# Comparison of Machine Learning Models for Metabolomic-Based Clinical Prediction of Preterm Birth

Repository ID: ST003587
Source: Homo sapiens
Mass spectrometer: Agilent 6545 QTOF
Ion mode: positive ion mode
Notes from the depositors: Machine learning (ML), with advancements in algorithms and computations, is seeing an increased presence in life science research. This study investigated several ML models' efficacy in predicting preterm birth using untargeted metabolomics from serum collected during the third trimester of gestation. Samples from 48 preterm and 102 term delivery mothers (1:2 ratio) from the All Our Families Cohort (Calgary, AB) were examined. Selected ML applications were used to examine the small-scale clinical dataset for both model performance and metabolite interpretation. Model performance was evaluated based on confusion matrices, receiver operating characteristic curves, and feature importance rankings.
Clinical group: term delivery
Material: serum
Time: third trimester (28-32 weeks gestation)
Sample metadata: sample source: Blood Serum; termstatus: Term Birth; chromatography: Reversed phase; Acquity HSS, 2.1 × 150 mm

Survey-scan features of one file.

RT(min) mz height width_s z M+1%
5.68 356.205 1.1e3 3 - -
5.68 235.130 1.0e3 4 - -
5.69 234.111 1.0e3 3 - -
5.70 205.083 1.9e3 8 - -
5.71 198.148 4.4e3 3 1 12
5.72 475.205 3.5e3 3 1 18
5.72 325.160 6.1e2 24 - -
5.73 207.158 2.7e3 4 1 14
5.73 224.185 8.0e2 3 - -
5.73 261.109 6.6e2 6 - -
5.74 333.143 2.6e3 4 1 16
5.74 423.196 8.3e2 3 - -
5.74 267.156 7.3e2 8 - -
5.75 139.111 6.3e2 6 - -
5.76 463.249 1.2e3 8 - -
5.76 365.119 6.1e2 4 - -
5.77 245.174 1.1e3 3 - -
5.77 253.140 2.7e3 4 1 13
5.77 397.145 2.4e3 5 1 16
5.77 299.145 1.1e3 6 - -
5.77 369.150 9.8e2 5 - -
5.77 224.126 6.6e2 4 - -
5.78 310.200 1.5e3 4 - -
5.78 355.125 8.5e2 4 - -
5.78 98.984 2.0e3 4 - -
5.78 217.081 7.2e2 7 - -
5.78 196.102 5.9e2 6 - -
5.80 246.094 8.0e2 4 - -
5.81 537.323 4.3e3 8 - -
5.81 343.135 2.9e3 3 1 12
5.81 238.141 1.7e3 4 - -
5.81 309.225 9.5e2 6 - -
5.81 169.086 7.1e2 15 - -
5.81 257.098 1.3e3 19 - -
5.81 309.129 1.2e3 6 - -
5.81 227.126 8.1e2 9 - -
5.81 327.176 7.3e2 6 - -
5.82 301.161 1.8e3 11 - -
5.82 200.128 1.4e3 3 - -
5.82 538.325 9.2e2 7 - -
5.83 206.114 1.2e3 3 - -
5.84 269.099 2.8e3 5 1 13
5.84 290.044 8.4e2 6 - -
5.84 287.145 2.1e3 10 1 15
5.84 251.089 2.0e3 9 1 17
5.84 235.092 1.9e3 6 - -
5.84 161.064 1.7e3 5 - -
5.84 155.038 1.0e3 3 - -
5.84 223.048 7.2e2 4 - -
5.85 292.069 4.5e3 4 - -
5.85 172.028 2.8e3 5 - -
5.85 191.128 2.6e3 3 - -
5.85 188.000 2.1e3 4 - -
5.85 237.109 1.8e3 6 - -
5.85 281.097 1.7e3 3 - -
5.85 405.205 1.7e3 3 1 17
5.85 219.098 1.5e3 6 - -
5.85 202.113 1.4e3 2 2 27
5.85 225.109 1.2e3 4 - -
5.85 218.087 1.2e3 3 2 22
5.85 297.171 1.0e3 3 2 39
5.85 425.211 8.2e2 3 - -
5.85 229.076 7.7e2 3 - -
5.85 321.121 7.2e2 4 - -
5.85 203.105 6.2e2 6 - -
5.85 297.061 5.9e2 3 - -
5.85 99.080 3.9e3 5 - -
5.85 482.189 3.7e3 3 1 17
5.85 205.083 3.6e3 3 1 15
5.85 434.158 2.7e3 3 1 25
5.85 247.085 2.0e3 3 - -
5.85 136.056 1.3e3 5 - -
5.85 212.097 1.3e3 3 - -
5.85 343.066 9.5e2 3 - -
5.85 307.154 8.7e2 4 - -
5.85 112.990 8.3e2 4 - -
5.85 337.092 7.1e2 3 - -
5.85 419.194 6.7e2 3 - -
5.86 71.086 1.5e3 6 - -
5.86 273.109 8.0e2 4 - -
5.86 291.051 7.1e2 4 - -
5.87 267.120 2.0e3 6 1 14
5.87 203.066 2.3e3 3 - -
5.87 156.067 9.4e2 5 - -
5.87 582.352 7.5e2 7 - -
5.87 289.146 6.6e2 2 - -
5.88 375.233 2.9e3 8 1 19
5.88 194.088 1.2e3 3 - -
5.88 507.275 8.7e2 9 - -
5.88 141.091 8.1e2 4 - -
5.89 329.192 1.5e3 7 1 21
5.89 265.104 9.7e2 5 - -
5.89 581.349 3.0e3 8 - -
5.89 283.151 1.6e3 4 - -
5.89 241.140 9.8e2 14 - -
5.90 259.151 2.1e3 3 1 16
5.90 179.598 7.7e2 3 - -
5.90 211.095 1.2e3 9 - -
5.90 105.051 1.1e3 4 - -
5.92 363.271 1.0e3 2 - -
5.92 551.301 7.8e2 7 - -
5.94 355.125 1.0e3 3 - -
5.95 279.156 1.5e3 11 - -
5.95 285.166 2.9e3 4 1 15
5.95 149.060 2.3e3 3 - -
5.96 625.375 1.9e3 7 - -
5.96 464.190 9.2e2 4 - -
5.96 105.033 7.8e2 4 - -
5.97 152.016 1.1e3 3 - -
5.98 289.140 1.1e3 5 - -
5.98 419.260 4.7e3 9 - -
5.98 155.106 7.6e2 4 - -
5.99 310.200 8.3e2 3 - -
5.99 177.090 6.3e2 5 - -
5.99 139.111 1.5e3 4 - -
5.99 217.081 7.6e2 9 - -
6.00 195.099 3.0e3 4 1 12
6.00 262.141 9.2e2 4 - -
6.00 157.122 8.3e2 4 - -
6.00 271.150 2.8e3 7 - -
6.00 243.156 2.3e3 6 - -
6.00 333.143 1.8e3 4 1 30
6.00 144.138 1.4e3 4 - -
6.00 420.263 8.7e2 10 - -
6.00 126.549 6.5e2 8 - -
6.01 209.077 1.1e3 5 - -
6.01 288.216 8.6e2 3 - -
6.01 346.195 7.8e2 7 - -
6.02 125.541 7.7e2 5 - -
6.03 283.114 2.8e3 3 - -
6.03 318.130 8.3e2 3 - -
6.04 295.150 2.1e3 6 1 18
6.04 166.123 7.4e2 3 - -
6.04 188.104 6.6e2 3 - -
6.04 257.135 8.9e2 9 - -
6.04 669.400 8.2e2 9 - -
6.05 149.023 1.4e3 4 - -
6.05 281.135 2.2e3 4 1 16
6.05 464.289 1.1e3 10 - -
6.06 181.122 1.4e3 4 - -
6.06 295.189 9.7e2 4 - -
6.06 237.109 2.3e3 7 1 14
6.06 321.129 6.4e2 6 - -
6.08 227.089 9.7e2 4 - -
6.08 164.069 6.3e2 6 - -
6.09 223.093 2.8e3 4 - -
6.09 111.080 1.3e3 4 - -
6.09 261.108 1.2e3 7 - -
6.09 313.161 1.1e3 8 - -
6.09 287.147 9.4e2 7 - -
6.09 167.106 7.5e2 4 - -
6.10 291.117 3.8e3 5 1 13
6.10 163.567 3.7e3 5 - -
6.10 247.153 3.6e3 5 1 13
6.10 235.130 2.8e3 10 - -
6.10 143.054 2.0e3 4 - -
6.10 285.100 1.8e3 4 - -
6.10 368.208 8.3e2 8 2 38
6.10 537.263 7.3e2 3 - -
6.10 331.106 6.7e2 5 - -
6.10 215.059 6.5e2 3 - -
6.10 266.129 5.9e2 2 - -
6.11 236.126 1.1e3 4 - -
6.11 315.155 2.3e3 4 1 19
6.11 317.192 1.0e3 3 - -
6.12 193.062 1.3e3 5 - -
6.12 508.315 1.2e3 8 - -
6.12 329.158 1.1e3 5 1 26
6.13 172.133 1.2e3 3 - -
6.13 364.195 6.1e2 6 - -
6.13 319.114 6.1e2 10 - -
6.14 157.084 7.7e2 7 - -
6.14 271.149 2.3e3 2 - -
6.14 253.140 2.1e3 9 - -
6.14 192.100 1.2e3 3 - -
6.14 178.086 6.9e2 4 - -
6.15 255.120 2.6e3 3 1 11
6.15 213.575 1.0e3 4 - -
6.15 263.124 1.1e3 6 - -
6.15 277.104 6.7e2 4 - -
6.16 141.554 1.1e3 4 - -
6.16 185.117 1.1e3 4 - -
6.16 164.107 8.8e2 4 - -
6.16 295.114 2.6e3 8 - -
6.16 247.092 7.0e2 5 - -
6.16 433.239 6.4e2 10 - -
6.17 390.221 7.7e2 8 - -
6.18 293.135 2.2e3 4 - -
6.18 315.176 1.3e3 5 - -
6.18 339.176 8.0e2 7 - -
6.19 301.161 2.4e3 5 1 17
6.19 287.182 1.7e3 6 - -
6.19 227.059 8.7e2 4 - -
6.19 125.096 7.9e2 4 - -
6.20 233.075 1.5e3 4 - -
6.20 134.546 1.1e3 3 - -
6.20 171.102 7.7e2 6 - -
6.20 303.119 4.8e3 4 1 14
6.20 211.094 2.6e3 4 - -
6.20 347.159 7.1e2 3 - -
6.21 276.120 9.2e2 4 - -
6.22 318.130 1.0e3 4 - -
6.22 477.265 7.1e2 10 - -
6.23 200.164 6.6e2 4 - -
6.23 312.178 6.5e2 4 - -
6.24 233.114 3.3e3 7 1 14
6.24 361.218 7.8e2 3 - -
6.24 238.109 7.2e2 5 - -
6.25 236.128 1.0e3 4 - -
6.25 209.078 8.0e2 5 - -
6.25 241.141 7.6e2 6 - -
6.26 305.134 1.1e3 7 - -
6.26 595.364 3.9e3 8 1 24
6.27 237.109 4.4e3 4 - -
6.27 180.048 1.5e3 4 - -
6.27 341.191 6.7e2 5 - -
6.29 337.124 4.0e3 3 1 15
6.29 521.291 8.1e2 10 - -
6.30 205.083 2.2e3 4 - -
6.30 186.148 7.7e2 4 - -
6.30 355.171 9.2e2 4 - -
6.30 281.171 7.0e2 5 - -
6.30 359.202 6.1e2 6 - -
6.31 639.390 2.7e3 8 - -
6.31 264.156 6.8e2 3 - -
6.31 289.102 7.5e2 7 - -
6.32 281.135 4.7e3 4 1 12
6.32 303.119 3.7e3 3 1 14
6.32 255.120 2.7e3 4 1 14
6.32 105.033 1.1e3 3 - -
6.32 231.098 1.2e3 10 - -
6.32 239.125 1.1e3 6 - -
6.32 640.394 7.6e2 8 - -
6.33 242.174 2.2e3 4 1 16
6.33 227.126 1.1e3 8 - -
6.33 179.104 6.7e2 6 - -
6.34 247.093 1.3e3 4 - -
6.34 341.156 3.6e3 3 1 12
6.34 303.083 2.9e3 3 1 14
6.34 223.093 2.5e3 4 1 12
6.34 285.166 1.2e3 4 - -
6.34 133.065 8.3e2 3 - -
6.34 217.081 7.1e2 3 - -
6.34 126.548 6.8e2 5 - -
6.35 261.109 3.9e3 4 1 14
6.35 499.249 1.2e3 4 1 31
6.35 155.106 7.3e2 4 - -
6.35 127.112 6.7e2 3 - -
6.35 326.981 5.9e2 4 - -
6.36 363.215 2.2e3 3 1 23
6.36 565.317 7.7e2 10 - -
6.37 683.416 1.5e3 8 1 29
6.37 323.145 7.4e2 18 - -
6.37 209.115 3.6e3 4 1 15
6.37 353.202 1.2e3 8 2 35
6.37 276.120 9.6e2 3 - -
6.37 609.343 6.5e2 9 - -
6.38 411.197 6.5e2 5 - -
6.39 252.156 2.6e3 3 - -
6.39 299.145 1.2e3 5 - -
6.39 212.164 6.3e2 3 - -
6.40 235.094 3.5e3 4 1 15
6.40 279.156 2.0e3 12 - -
6.40 222.146 4.5e3 8 - -
6.41 375.216 1.4e3 8 2 36
6.41 279.119 8.6e2 9 - -
6.41 727.442 7.2e2 9 - -
6.41 225.110 6.7e2 7 - -
6.42 285.129 1.6e3 4 1 18
6.43 252.122 4.6e3 3 - -
6.43 202.082 7.5e2 4 - -
6.43 155.038 6.3e2 4 - -
6.44 253.138 1.1e3 2 - -
6.44 329.156 8.8e2 8 - -
6.45 134.096 3.2e3 3 1 11
6.45 389.249 3.2e3 6 1 17
6.45 342.106 1.5e3 4 - -
6.46 243.156 3.5e3 4 1 14
6.46 122.096 1.6e3 4 - -
6.46 177.007 6.0e2 80 - -
6.46 249.109 2.1e3 5 1 15
6.46 327.176 1.6e3 5 1 21
6.47 251.124 2.1e3 7 - -
6.47 397.229 1.3e3 9 - -
6.47 195.099 1.1e3 5 - -
6.47 105.033 8.2e2 4 - -
6.47 123.044 6.6e2 3 - -
6.47 495.217 6.1e2 3 - -
6.48 265.103 7.5e2 13 - -
6.48 268.223 6.1e2 3 - -
6.48 246.242 3.3e3 3 1 13
6.50 340.208 1.9e3 3 1 19
6.50 419.242 1.2e3 7 2 40
6.50 241.104 7.6e2 4 - -
6.51 433.275 1.7e3 7 - -
6.52 339.176 1.7e3 5 1 25
6.52 238.177 3.6e3 3 1 13
6.52 271.151 6.7e2 12 - -
6.52 214.143 6.1e2 5 - -
6.53 216.195 6.3e2 2 - -
6.53 441.254 9.4e2 9 2 56
6.53 302.031 6.3e2 4 - -
6.53 314.231 5.9e2 6 - -
6.55 477.301 2.8e3 8 - -
6.55 139.111 6.2e2 4 - -
6.55 326.246 1.4e3 3 - -
6.55 219.097 9.3e2 6 - -
6.56 219.174 6.5e2 5 - -
6.56 157.122 6.4e2 4 - -
6.56 347.228 6.1e2 3 - -
6.56 275.124 6.2e2 6 - -
6.57 146.547 1.1e3 4 - -
6.57 167.106 6.8e2 4 - -
6.57 257.075 6.4e2 4 - -
6.57 235.093 3.5e3 4 1 16
6.58 237.145 3.8e3 7 1 12
6.58 178.099 1.9e3 3 1 20
6.58 521.327 3.4e3 9 1 23
6.58 213.111 8.3e2 5 - -
6.58 205.122 7.4e2 4 - -
6.58 463.268 6.9e2 8 2 52
6.59 121.089 3.6e3 4 - -
6.59 122.096 1.7e3 5 - -
6.59 277.176 6.2e2 3 - -
6.60 253.141 2.2e3 7 - -
6.60 263.124 2.0e3 7 1 17
6.61 267.120 2.7e3 5 1 13
6.61 241.140 7.1e2 6 - -
6.61 260.221 9.1e2 4 - -
6.61 342.241 8.6e2 4 - -
6.61 370.257 8.3e2 3 - -
6.62 171.138 1.4e3 4 - -
6.62 273.168 7.2e2 4 - -
6.62 299.116 6.0e2 5 - -
6.62 485.281 6.8e2 6 - -
6.63 243.158 3.1e3 4 1 15
6.63 261.169 3.0e3 3 1 13
6.63 305.134 2.5e3 4 1 15
6.63 170.575 1.7e3 4 2 26
6.63 287.182 1.3e3 4 - -
6.63 150.062 7.8e2 3 - -
6.63 331.208 2.3e3 7 1 16
6.64 565.354 3.8e3 9 1 23
6.64 214.143 9.9e2 4 - -
6.65 352.172 3.5e3 3 1 15
6.66 285.130 1.3e3 5 - -
6.66 269.114 5.9e2 3 - -
6.67 609.380 3.6e3 9 1 25
6.67 231.098 8.8e2 4 - -
6.68 257.135 6.5e2 7 - -
6.68 241.176 1.5e3 4 - -
6.69 311.145 1.0e3 7 - -
6.69 331.150 1.8e3 4 - -
6.71 313.161 2.4e3 5 - -
6.71 247.130 9.5e2 12 - -
6.71 654.409 8.1e2 9 - -
6.71 192.135 8.1e2 3 - -
6.71 285.166 2.0e3 6 1 18
6.72 252.120 1.6e3 3 - -
6.72 183.101 1.6e3 14 - -
6.72 248.128 7.3e2 4 - -
6.72 271.114 2.1e3 6 - -
6.73 653.406 2.8e3 8 - -
6.73 325.161 8.0e2 6 - -
6.74 375.233 2.0e3 6 - -
6.74 697.432 1.7e3 8 1 35
6.74 321.166 6.1e2 9 - -
6.75 382.223 2.0e3 8 2 43
6.75 360.210 1.6e3 9 2 37
6.75 238.143 1.1e3 5 - -
6.76 89.507 2.2e3 78 - -
6.76 301.161 8.4e2 7 - -
6.77 741.457 1.1e3 8 1 29
6.77 406.218 2.5e3 9 1 21
6.77 208.133 2.2e3 4 - -
6.77 148.562 9.5e2 4 - -
6.77 199.132 6.3e2 4 - -
6.78 261.108 2.6e3 4 - -
6.79 237.145 3.4e3 4 - -
6.79 329.192 1.7e3 7 1 21
6.79 404.738 7.9e2 10 - -
6.79 153.127 6.5e2 5 - -
6.79 419.259 1.3e3 7 1 25
6.79 227.125 1.1e3 4 - -
6.79 158.153 8.9e2 5 - -
6.80 237.109 4.6e3 8 1 11
6.80 112.059 8.4e2 4 - -
6.80 334.236 7.5e2 3 - -
6.80 91.546 6.8e2 2 - -
6.81 123.080 1.4e3 13 - -
6.82 267.120 3.7e3 8 1 13
6.82 404.237 2.0e3 9 - -
6.82 399.197 1.2e3 4 - -
6.83 249.145 2.3e3 5 - -
6.83 210.146 7.6e2 4 - -
6.83 178.123 6.4e2 3 - -
6.83 126.548 1.6e3 4 - -
6.83 231.098 1.4e3 4 - -
6.83 277.104 1.1e3 3 - -
6.83 155.106 1.0e3 5 - -
